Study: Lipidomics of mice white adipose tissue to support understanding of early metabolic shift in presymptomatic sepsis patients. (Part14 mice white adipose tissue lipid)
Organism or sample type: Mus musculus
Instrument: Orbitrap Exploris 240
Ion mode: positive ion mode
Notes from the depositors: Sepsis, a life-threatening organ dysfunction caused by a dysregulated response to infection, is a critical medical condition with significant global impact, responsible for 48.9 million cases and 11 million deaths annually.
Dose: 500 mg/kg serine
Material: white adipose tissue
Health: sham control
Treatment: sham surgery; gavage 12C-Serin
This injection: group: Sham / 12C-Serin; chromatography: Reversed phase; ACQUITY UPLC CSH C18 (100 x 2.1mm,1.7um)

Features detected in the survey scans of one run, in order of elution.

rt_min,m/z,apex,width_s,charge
0.98,806.583,4.5e5,5,1
0.98,302.305,4.4e5,4,1
0.98,280.263,2.2e5,7,1
0.98,524.322,1.7e5,3,-
0.98,404.300,1.3e5,5,-
0.98,212.143,1.2e5,8,-
0.99,762.557,6.8e5,6,1
0.99,388.306,3.1e5,6,1
0.99,565.035,1.9e5,4,-
0.99,269.247,1.9e5,4,-
0.99,567.034,1.4e5,4,-
0.99,520.332,1.2e5,12,-
1.00,718.531,1.0e6,5,1
1.00,503.114,6.6e5,5,1
1.00,425.775,4.4e5,5,2
1.00,344.280,2.4e5,5,-
1.00,400.342,1.8e5,5,-
1.00,568.342,1.3e5,5,1
1.00,300.290,1.3e5,3,-
1.01,442.295,1.3e6,3,1
1.01,309.242,6.8e5,5,1
1.01,349.235,6.6e5,5,1
1.01,369.206,5.4e5,3,1
1.01,372.311,5.4e5,5,1
1.01,291.232,3.4e5,5,1
1.01,386.327,1.8e5,4,-
1.01,365.209,1.7e5,4,-
1.01,399.251,1.5e5,3,-
1.01,219.174,1.3e5,5,-
1.03,674.505,1.3e6,5,1
1.03,850.543,7.0e5,7,1
1.03,293.211,6.7e5,5,1
1.03,325.237,5.5e5,4,1
1.03,285.161,5.2e5,3,1
1.03,633.351,4.3e5,4,1
1.03,229.099,4.0e5,3,-
1.03,313.237,3.4e5,3,1
1.03,353.230,3.1e5,3,-
1.03,331.248,2.9e5,4,-
1.03,305.168,2.2e5,4,-
1.03,376.305,1.7e5,3,-
1.03,363.193,1.4e5,7,-
1.03,259.190,1.4e5,3,-
1.03,522.325,1.2e5,7,-
1.03,201.112,1.2e5,3,-
1.04,347.220,4.9e5,5,1
1.04,398.326,2.7e5,4,1
1.04,307.227,2.6e5,5,-
1.04,301.141,2.0e5,3,-
1.04,311.258,1.7e5,5,-
1.04,227.164,1.6e5,5,-
1.04,404.337,1.3e5,5,-
1.05,544.340,4.6e5,3,1
1.05,298.274,3.6e5,5,1
1.05,316.321,3.0e5,4,-
1.05,355.203,2.8e5,4,-
1.05,279.232,2.2e5,7,-
1.05,521.657,1.9e5,6,3
1.05,265.216,1.6e5,5,-
1.05,432.368,1.5e5,7,-
1.05,428.292,1.4e5,3,-
1.05,278.220,1.4e5,9,-
1.06,355.284,7.2e5,11,1
1.06,781.982,3.5e5,7,2
1.06,418.353,2.1e5,3,-
1.06,515.261,2.1e5,3,-
1.06,526.293,1.6e5,3,-
1.06,446.384,1.3e5,5,-
1.06,371.363,1.2e5,5,-
1.07,573.359,1.6e5,2,-
1.07,228.268,1.5e5,3,-
1.07,441.330,1.5e5,5,-
1.08,355.070,1.2e6,4,1
1.08,225.060,1.2e6,4,-
1.08,227.022,5.5e5,4,-
1.08,248.059,4.5e5,3,-
1.08,282.051,4.0e5,4,-
1.08,207.032,3.2e5,3,-
1.08,283.047,3.1e5,3,-
1.08,341.108,2.3e5,3,-
1.08,406.138,2.0e5,3,-
1.08,820.599,2.0e5,5,1
1.08,322.078,1.8e5,3,-
1.08,549.045,1.6e5,3,-
1.08,672.435,1.5e5,8,3
1.08,283.031,1.5e5,4,-
1.08,407.139,1.5e5,2,-
1.08,282.279,1.4e5,8,-
1.08,864.626,1.3e5,4,-
1.09,396.332,1.2e6,9,1
1.09,277.216,6.5e5,8,-
1.09,295.227,4.4e5,5,1
1.09,379.305,3.8e5,9,-
1.09,369.199,3.1e5,3,-
1.09,448.185,2.5e5,4,-
1.09,554.288,2.5e5,3,-
1.09,226.042,2.3e5,4,-
1.09,250.038,1.7e5,3,-
1.09,420.154,1.6e5,4,-
1.09,227.040,1.6e5,5,-
1.09,393.107,1.5e5,3,-
1.09,452.394,1.5e5,14,-
1.09,397.098,1.2e5,3,-
1.10,233.190,5.6e5,3,-
1.10,776.573,3.0e5,5,1
1.10,502.293,2.3e5,3,-
1.10,476.338,2.3e5,4,1
1.10,408.368,2.2e5,9,1
1.10,403.248,1.4e5,5,-
1.10,419.316,1.3e5,5,-
1.11,335.279,1.1e6,4,1
1.11,620.358,8.4e5,3,1
1.11,564.296,6.3e5,3,1
1.11,352.306,3.9e5,9,1
1.11,592.327,2.2e5,3,-
1.11,380.337,2.0e5,5,-
1.11,547.270,1.7e5,3,1
1.11,283.175,1.6e5,70,-
1.11,353.188,1.6e5,5,-
1.12,732.547,3.9e5,6,1
1.12,251.143,1.7e5,3,-
1.12,397.054,1.6e5,4,-
1.12,908.551,1.2e5,12,-
1.13,548.379,4.5e5,3,1
1.13,604.441,3.1e5,3,1
1.13,553.334,3.1e5,4,1
1.13,384.347,2.3e5,4,-
1.13,335.133,2.0e5,4,-
1.13,478.293,1.9e5,3,-
1.13,576.410,1.8e5,3,-
1.13,364.342,1.5e5,4,-
1.13,308.280,1.2e5,4,-
1.15,291.253,7.1e5,4,1
1.15,291.232,6.8e5,4,1
1.15,688.521,5.2e5,6,1
1.15,530.288,3.7e5,4,1
1.15,393.321,3.6e5,5,-
1.15,424.342,1.3e5,4,-
1.15,547.314,1.2e5,3,-
1.16,329.209,1.3e5,3,-
1.17,349.295,9.9e5,5,1
1.17,644.495,5.7e5,5,1
1.17,366.321,5.2e5,4,1
1.17,307.227,4.7e5,7,1
1.17,422.384,1.8e5,5,1
1.17,482.325,1.8e5,4,1
1.17,394.353,1.8e5,6,-
1.17,275.200,1.7e5,4,-
1.17,634.453,1.3e5,4,1
1.18,600.468,6.3e5,7,1
1.18,418.353,2.8e5,6,1
1.18,395.277,2.5e5,6,1
1.18,373.295,1.8e5,6,-
1.18,590.426,1.5e5,5,-
1.18,283.226,1.4e5,5,-
1.18,390.321,1.2e5,9,-
1.19,305.269,4.4e5,5,1
1.19,567.364,1.2e5,7,2
1.19,506.287,1.2e5,3,-
1.21,556.442,6.8e5,6,1
1.21,546.400,1.8e5,5,1
1.22,325.237,1.4e5,3,-
1.23,512.416,7.5e5,6,1
1.23,502.374,2.9e5,4,1
1.23,326.378,1.5e5,3,-
1.23,790.588,1.4e5,8,1
1.23,606.377,1.3e5,5,1
1.25,748.484,1.9e5,3,1
1.25,415.073,1.6e5,4,1
1.26,458.348,5.1e5,5,1
1.26,616.050,2.3e5,4,3
1.26,746.563,2.0e5,9,1
1.26,281.295,1.3e5,3,-
1.26,923.571,1.2e5,7,2
1.27,468.389,7.0e5,7,1
1.27,359.125,1.9e5,7,-
1.27,540.447,1.3e5,9,1
1.27,415.188,1.2e5,6,-
1.28,732.547,2.0e5,5,-
1.28,240.104,1.9e5,5,-
1.28,215.083,1.7e5,4,-
1.28,386.282,1.7e5,3,-
1.28,271.146,1.3e5,3,-
1.29,414.321,8.6e5,4,1
1.29,397.295,3.7e5,4,1
1.29,702.536,2.0e5,10,1
1.29,442.353,1.9e5,3,1
1.29,538.374,1.2e5,3,-
1.30,284.331,7.5e5,3,1
1.30,424.363,6.2e5,7,1
1.30,407.337,1.3e5,6,-
1.31,548.386,7.1e5,5,1
1.31,227.128,4.8e5,4,1
1.31,475.297,4.7e5,4,1
1.31,492.324,4.4e5,4,1
1.31,398.327,3.0e5,5,1
1.31,621.476,2.6e5,4,1
1.31,353.269,2.4e5,4,1
1.31,652.415,1.3e5,5,-
1.32,333.240,5.3e5,4,1
